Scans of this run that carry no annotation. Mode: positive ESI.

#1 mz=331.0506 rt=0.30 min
strong (>30%): 305.0654 331.0518
medium (5-30%): 199.0756 225.0559 233.0481 243.0607 269.0377 287.0553 306.0749
weak (<5%): 130.0286 137.0402 147.0374 157.0668 161.0103 172.0243 173.0297 179.0551 181.0377 181.0660 186.0668 199.9839 201.0334 211.0382 226.0606 231.0745 261.0814 270.0593 272.0130

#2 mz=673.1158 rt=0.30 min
strong (>30%): 315.0795 337.0608 673.1155
medium (5-30%): 316.0831 381.0229
weak (<5%): 173.0424 197.1013 205.0240 219.0343 293.1049 315.0390 331.0508 338.0719 375.0024 382.0222 403.0068 418.9813 454.9484 460.9604 490.9218 493.0494 494.9679 542.0818 580.8597 587.0234 615.0426 619.9750 671.0972

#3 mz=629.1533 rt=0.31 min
strong (>30%): 337.0619
medium (5-30%): 315.0800 338.0644 629.1536
weak (<5%): 339.0660

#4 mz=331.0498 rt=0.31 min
strong (>30%): 331.0529
medium (5-30%): 164.0013 183.0548 199.0716 217.0938 225.0547 243.0633 261.0722 287.0570 305.0715
weak (<5%): 124.0058 153.0470 169.9999 175.0419 184.0216 199.0338 200.0199 204.0330 206.9833 216.0179 216.9467 229.0539 251.0343 252.0769 259.0558 269.0458 274.0061 306.0759

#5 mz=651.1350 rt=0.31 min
strong (>30%): 315.0804 359.0435
medium (5-30%): 316.0837 360.0467 651.1328
weak (<5%): 269.0486 293.1008 301.0437 381.0374

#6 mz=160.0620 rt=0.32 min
strong (>30%): 132.0685 160.0611
medium (5-30%): 86.0617 88.0414 114.0522 141.9665
weak (<5%): 86.0252 131.0172 133.0802 149.0356

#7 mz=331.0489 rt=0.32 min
strong (>30%): 331.0476
medium (5-30%): 123.9900 171.0205 200.0305 225.0548 243.0628 251.0344 259.0049 269.0464 271.0275 287.0530 289.0508 305.0696 306.0767
weak (<5%): 124.0037 138.0206 146.0116 155.0533 179.0197 185.1313 212.0730 218.0329 223.0350 227.0288 235.0562 261.0694 297.9190 329.0894

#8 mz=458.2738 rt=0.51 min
strong (>30%): 458.2750
medium (5-30%): 237.0277 240.8886 244.1110 244.1371 308.9922 310.9961 336.9765 349.0516 361.0178 363.9988 371.2336 383.0271 395.0095 399.2063 405.0523 427.1318 427.9357 453.9302
weak (<5%): 281.9106 376.8503

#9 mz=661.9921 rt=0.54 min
strong (>30%): 622.0460 659.9963
medium (5-30%): 258.0606 322.9938 332.9550 337.0688 359.0491 390.9752 412.8159 498.1102 578.8895 604.8268 614.8151 621.2080 622.5743 622.9676 623.3058

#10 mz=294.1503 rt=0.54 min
strong (>30%): 160.0610
medium (5-30%): 132.0658
weak (<5%): 88.0380 133.0728 161.0607 247.0938

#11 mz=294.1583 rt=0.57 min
strong (>30%): 160.0611
medium (5-30%): 132.0662
weak (<5%): 86.0994 114.0577 132.1028 161.0650 161.1115 174.1155 247.0824 258.1364

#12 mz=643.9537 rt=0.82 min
strong (>30%): 643.9484
medium (5-30%): 168.0659 362.8456 414.9285 484.7082 493.8589 602.0364 637.0826

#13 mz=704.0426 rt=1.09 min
strong (>30%): 644.0123
medium (5-30%): 643.9529 645.0167
weak (<5%): 80.9513 439.2067 602.0092 645.9905

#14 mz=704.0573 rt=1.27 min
strong (>30%): 644.0107
medium (5-30%): 645.0147
weak (<5%): 644.9320

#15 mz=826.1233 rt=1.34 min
strong (>30%): 622.0295
medium (5-30%): 188.0706 189.0736 205.0959 206.0961 228.9665 249.0354 467.9206 478.9761 511.8011 554.8691 623.0334 644.0052 678.7695 704.8553
weak (<5%): 246.1709 249.0670 416.9185 447.0071 458.8052 477.9746 516.9952 597.8481 658.9453 712.7247

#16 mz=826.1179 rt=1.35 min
strong (>30%): 622.0302
medium (5-30%): 159.0913 187.8808 188.0746 189.0727 347.0345 455.9935 461.3474 494.6727 495.8844 563.2825 602.0168 608.9673 619.7659 621.7672 622.8909 623.0370 679.9832 690.7828 693.9801 712.8478 778.7865
weak (<5%): 494.0005 621.6373 644.0140 786.0046

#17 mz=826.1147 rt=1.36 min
strong (>30%): 205.0986 622.0258
medium (5-30%): 146.0578 208.9669 320.7552 468.7517 566.9833 623.0320 624.9120 639.2866 643.9100 644.0051 730.0900 754.9024 764.3500
weak (<5%): 250.0667 392.0024 455.9866 534.9644 554.8618 558.0135 570.7307 625.0444 646.0223 691.6774

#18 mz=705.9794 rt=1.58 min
strong (>30%): 644.0146
medium (5-30%): 645.0143 705.9885
weak (<5%): 80.9496 230.9779 288.9157 428.7518 477.9847 508.8618 524.0295 524.3516 559.8182 632.8857 640.9657 642.8330 643.8818 644.3630 646.9323 653.3514

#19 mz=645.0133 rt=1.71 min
strong (>30%): 645.0139
medium (5-30%): 317.0114 531.9783 539.5685 588.0510

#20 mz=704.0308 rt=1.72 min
strong (>30%): 644.0088
medium (5-30%): 602.0099 645.0145 646.0204
weak (<5%): 256.9612 257.9746 476.8078 639.0546 643.8812 643.9194 647.0264

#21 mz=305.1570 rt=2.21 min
strong (>30%): 305.1569
medium (5-30%): 159.0222 200.9224 202.0116 238.8971 259.0632 263.9141

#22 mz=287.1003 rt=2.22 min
strong (>30%): 287.0993
medium (5-30%): 221.1127 270.0646

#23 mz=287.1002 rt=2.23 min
strong (>30%): 287.0994
medium (5-30%): 151.0350 208.1076 234.0361 242.1028 270.0717 271.0841 280.9364
weak (<5%): 282.9886

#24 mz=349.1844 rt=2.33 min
strong (>30%): 349.1816
medium (5-30%): 163.0070 268.0165 328.9974 332.0848
weak (<5%): 174.0546 237.9783

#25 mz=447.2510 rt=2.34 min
strong (>30%): 105.0668 129.1014 328.6717 328.7098 343.2076 403.2424
medium (5-30%): 158.0627 192.9467 194.0907 216.1059 227.1044 242.1426 243.1549 246.1199 288.1734 329.1837 329.6870 329.7223 333.1909 342.2134 342.7029 346.2141 356.2253 370.2291 377.2144 394.2165 399.9389 413.2233

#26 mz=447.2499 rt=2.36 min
strong (>30%): 84.0834 105.0670 216.0988 227.1048 239.1497 328.6734 328.7065 329.2150 333.1926 343.2149 370.2523
medium (5-30%): 129.1057 130.0883 195.1165 199.0720 240.1359 242.1501 243.1521 329.1769 342.7077 346.2082 371.2527 391.2353 413.1844 413.2236 444.9100 445.2070 447.2522

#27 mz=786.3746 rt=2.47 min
strong (>30%): 786.3677
medium (5-30%): 213.0491 240.1511 268.1334 293.0142 306.1482 314.9901 337.1573 459.0304 464.8683 516.4557 536.8717 576.2047 584.2256 609.9136 622.2653 642.9821 644.0092 663.4026 675.9583 744.8947 745.9120 763.6909 775.5020 780.3694 780.7042 781.0369 781.3637

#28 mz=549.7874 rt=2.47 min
strong (>30%): 549.7864
medium (5-30%): 80.9498 94.0491 110.0746 175.1228 227.1717 232.9816 270.9766 296.0734 307.1306 317.8800 324.1131 325.1453 330.9773 363.7640 386.9904 409.9850 422.9771 439.2237 452.2192 460.9729 465.8416 523.9361 526.1749 540.2344

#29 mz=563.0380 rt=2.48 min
strong (>30%): 293.0137
medium (5-30%): 194.0046 226.9734 281.1374 292.9344 295.0063 414.1789 428.8453 434.8587 533.6100
weak (<5%): 311.0192 422.9450 496.8806 536.9783 544.9568

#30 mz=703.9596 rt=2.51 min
strong (>30%): 274.0930 644.0106
medium (5-30%): 85.0313 135.0043 138.0571 162.0168 173.1273 174.1279 175.1357 179.0529 186.0885 204.0889 256.0908 292.1030 298.1212 344.1917 450.8362 546.8970 567.7983 607.6489 618.8553 621.1146 634.3095 639.3663 643.9392 644.9056 645.0116 650.3251

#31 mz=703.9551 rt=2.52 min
strong (>30%): 644.0121
medium (5-30%): 143.0536 204.0870 274.0943 293.1197 645.0234
weak (<5%): 98.0646 122.0388 125.0209 167.0837 173.1175 185.0419 197.0435 232.9839 274.0529 288.9249 292.1038 356.2041 455.7511 478.8000 482.8555 538.8448 546.7972 554.3037 580.8318 608.3363 640.9984 646.0366

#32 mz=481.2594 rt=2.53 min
strong (>30%): 481.2598
medium (5-30%): 154.0471 205.0282 232.9869 268.9767 282.8887 294.0097 327.7991 338.7548 348.0637 351.9052 427.9719 441.3072 450.9796 458.2326
weak (<5%): 198.9098 208.0702 214.9099

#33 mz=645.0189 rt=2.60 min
strong (>30%): 645.0202
medium (5-30%): 189.0517 209.1250 226.9522 235.1155 247.1090 325.0800 327.7978 408.8531 411.1189 484.8335 487.8426 528.8550 544.8503 546.7949 551.9774 552.3512 558.8592 563.0101 586.8204 602.0402 625.7017

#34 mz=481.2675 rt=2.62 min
strong (>30%): 86.0988 129.1025 169.1352 197.1281 213.0872 269.1257 282.1531 326.1804 353.2224 388.1907 391.2259 391.7195 408.2231 409.2024 426.7510 427.7497 440.7527 465.2472 466.2578
medium (5-30%): 198.1325 215.1238 263.1638 307.2108 325.2221 371.1699 377.2172 389.1985 439.2386

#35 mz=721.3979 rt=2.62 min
strong (>30%): 721.3920
medium (5-30%): 84.0809 129.1083 169.1349 185.0918 198.1604 213.0832 239.9367 243.1118 262.9240 269.1198 274.0823 294.1731 325.2226 353.2085 388.2077 397.2507 493.7720 494.7602 523.3009 546.2905 562.2886 566.2246 591.2460 591.8206 632.8313 641.0826 696.7964

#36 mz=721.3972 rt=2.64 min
strong (>30%): 562.3010 721.4030
medium (5-30%): 104.0580 129.1015 147.1139 166.9181 169.1382 197.1256 254.1510 260.1424 260.1801 307.2137 325.2392 339.2033 353.2167 362.8175 378.1881 397.2412 428.2640 439.2369 493.7715 543.8076 563.2968 564.3069 591.8338 592.3325 661.3575 694.3995

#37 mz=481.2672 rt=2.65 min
strong (>30%): 86.0987 129.1039 169.1333 197.1277 213.0906 269.1248 282.1514 294.1824 326.1724 335.1794 377.2181 388.1999 391.2195 391.7205 440.7576
medium (5-30%): 104.0540 147.1150 230.1168 260.1421 270.1096 334.6787 368.6987 409.2155 416.1912 426.7537 456.2686 465.2479 466.2503

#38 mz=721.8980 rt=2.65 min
strong (>30%): 129.1026 169.1333 197.1254 255.1646 260.1415 353.2200 456.2594 493.7617 494.2654 512.8442 545.2698 562.2960 637.0779 721.8976
medium (5-30%): 185.0440 278.0741 314.1855 326.1623 327.1771 341.1819 345.0205 363.1925 388.1962 456.1647 468.0382 537.2934 559.5496 656.3631

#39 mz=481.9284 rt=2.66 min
strong (>30%): 86.0978 129.1027 269.1232 282.1557 326.1719 391.7252 429.2217 479.2356
medium (5-30%): 139.0876 148.1110 155.0828 172.0688 213.1049 263.1065 270.1057 279.1661 283.1435 343.1855 353.2181 374.1703 375.2401 378.2296 388.1964 418.2489 427.2589 439.2305 449.1227 465.2660

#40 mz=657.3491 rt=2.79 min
strong (>30%): 434.2067 657.3486
medium (5-30%): 120.0822 129.1078 169.1365 172.0680 254.1501 260.1443 270.1011 327.1512 328.1739 390.0520 425.2298 434.3235 435.2133 440.7486 457.2628 490.2787 525.1680 533.2733 545.4717 572.9566 575.3098 581.3229 592.3530 622.3768 648.8431 648.8953

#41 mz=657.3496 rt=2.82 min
strong (>30%): 434.2063 657.3458
medium (5-30%): 120.0849 127.0879 129.1045 213.0947 269.1273 270.1088 280.1270 326.1628 417.1803 425.2365 435.2104 436.2097 457.2514 560.8171 622.3466
weak (<5%): 104.0559 166.0947 260.1543 432.7940 496.3257 515.2607 522.2917 533.2787 623.3748 649.3367 654.8163

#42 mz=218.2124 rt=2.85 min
strong (>30%): 218.2125
medium (5-30%): 105.0392 119.1469 134.8855 139.0769 142.9649 165.0907 201.0121

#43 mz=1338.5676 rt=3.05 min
strong (>30%): 204.0848 366.1369
medium (5-30%): 86.0979 120.0839 138.0580 168.0668 205.0925 232.0852 274.0903 275.0887 292.1032 657.2240 803.4412 961.8165 985.5950 1150.5255 1282.2207 1286.7352 1305.6083 1315.2175 1319.1726 1326.1427 1329.3805 1332.3276 1332.7231 1335.1353 1335.5131 1335.8226

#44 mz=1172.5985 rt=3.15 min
strong (>30%): 138.0550 204.0883 274.0913 366.1406 961.3707 1160.6151
medium (5-30%): 168.0685 292.0947 597.8071 671.3729 772.0979 966.6132 1037.2946 1130.3993 1131.5674 1137.1187 1137.3701 1154.0359 1154.3611 1163.9492 1166.7252 1166.8191 1167.9749 1169.5256

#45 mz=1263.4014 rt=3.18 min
strong (>30%): 168.0675 204.0872 274.0896 292.1061 366.1360 657.2308 1078.8848 1081.1636 1152.4559 1222.9979 1242.5598 1257.8707 1258.5220
medium (5-30%): 159.0872 184.0640 200.1013 257.1288 644.0027 721.9215 765.7806 873.0369 1013.9435 1103.5347 1129.9623 1152.8751 1237.3823 1257.0404 1260.0482

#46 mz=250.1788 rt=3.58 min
strong (>30%): 250.1789
medium (5-30%): 139.0433 192.0707 232.0447

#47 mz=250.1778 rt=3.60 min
strong (>30%): 250.1776
medium (5-30%): 83.0232 240.9074
weak (<5%): 157.9936 158.9274

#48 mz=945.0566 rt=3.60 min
strong (>30%): 86.0990 120.0818 138.0554 186.0765 204.0849 274.0920 366.1378
medium (5-30%): 84.0482 136.0775 168.0679 173.1288 217.0879 245.0776 355.1778 657.2344 802.9294 824.5936 841.4238 857.7423 862.0441 895.9183 908.4947 917.1924 921.3453 930.2615 936.8552 939.6035 941.3569

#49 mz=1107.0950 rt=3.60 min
strong (>30%): 138.0552 204.0859 366.1399 1015.8616 1029.5184
medium (5-30%): 86.0983 120.0828 168.0657 186.0731 197.0452 198.1230 205.0907 274.0934 741.0301 902.9333 1050.7831 1073.4396 1083.3087 1095.3790 1099.5376 1100.4365 1103.6078 1104.8744

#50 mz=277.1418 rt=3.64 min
strong (>30%): 277.1388
medium (5-30%): 99.9876 189.0484 202.0488 275.2821

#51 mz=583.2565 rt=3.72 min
strong (>30%): 297.1264 583.2520
medium (5-30%): 230.9677 236.0938 237.1018 269.1278 270.1268 298.1013 298.1218 309.9576 338.1818 370.1497 403.0387 408.2737 464.2184 486.8200 497.3686 499.1464 499.9469 514.1244 525.0177 542.2935 545.0834 558.0159
weak (<5%): 304.9053 306.9010 409.3230 447.1242

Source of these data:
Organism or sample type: Homo sapiens
MS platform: maXis
Preparation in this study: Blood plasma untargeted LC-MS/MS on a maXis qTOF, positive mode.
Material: blood plasma
Treatment: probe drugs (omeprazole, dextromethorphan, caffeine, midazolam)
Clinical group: after antibiotics
Time: 360 min after dosing
Data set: INN - Drug Metabolism Blood
